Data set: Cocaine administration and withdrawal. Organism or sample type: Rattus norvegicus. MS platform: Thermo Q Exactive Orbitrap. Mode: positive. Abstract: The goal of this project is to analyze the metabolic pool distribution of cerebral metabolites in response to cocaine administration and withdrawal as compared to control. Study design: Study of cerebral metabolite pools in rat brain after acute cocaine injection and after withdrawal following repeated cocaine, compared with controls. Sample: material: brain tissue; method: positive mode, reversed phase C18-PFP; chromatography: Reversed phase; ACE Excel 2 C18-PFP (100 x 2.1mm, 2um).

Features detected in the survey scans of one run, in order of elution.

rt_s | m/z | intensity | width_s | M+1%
325 | 678.4 | 4.8e4 | 2 | -
325 | 591.3 | 4.6e4 | 9 | -
325 | 344.2 | 4.4e4 | 6 | -
325 | 611.4 | 4.3e4 | 6 | -
325 | 683.4 | 4.2e4 | 5 | -
325 | 288.0 | 3.8e4 | 3 | -
325 | 552.4 | 3.7e4 | 3 | 56
325 | 454.3 | 3.4e4 | 6 | -
325 | 766.4 | 3.2e4 | 9 | 77
325 | 603.4 | 3.0e4 | 4 | -
325 | 698.3 | 3.0e4 | 6 | -
325 | 655.0 | 2.9e4 | 8 | -
325 | 322.3 | 2.9e4 | 5 | -
325 | 584.5 | 2.9e4 | 5 | -
325 | 727.5 | 2.9e4 | 2 | -
325 | 444.3 | 2.9e4 | 14 | -
326 | 590.4 | 6.4e4 | 4 | -
326 | 463.4 | 6.4e4 | 3 | -
326 | 414.2 | 6.3e4 | 2 | -
326 | 551.5 | 6.0e4 | 2 | -
326 | 283.2 | 5.5e4 | 4 | -
326 | 279.1 | 3.2e4 | 4 | -
326 | 557.5 | 2.9e4 | 4 | -
326 | 534.3 | 2.8e4 | 4 | -
326 | 278.2 | 2.7e4 | 3 | -
326 | 458.3 | 7.4e4 | 3 | -
326 | 772.7 | 3.1e4 | 4 | -
326 | 558.0 | 2.8e4 | 5 | -
327 | 377.4 | 1.2e5 | 2 | -
327 | 542.4 | 1.1e5 | 3 | -
327 | 773.9 | 8.9e4 | 2 | 69
327 | 543.4 | 7.5e4 | 4 | -
327 | 268.2 | 5.8e4 | 3 | -
327 | 971.5 | 3.5e4 | 3 | -
327 | 890.5 | 3.4e4 | 2 | -
327 | 550.6 | 3.2e4 | 6 | -
327 | 582.4 | 3.1e4 | 3 | -
327 | 785.6 | 3.0e4 | 4 | -
327 | 771.6 | 2.9e4 | 4 | -
327 | 761.8 | 2.9e4 | 3 | -
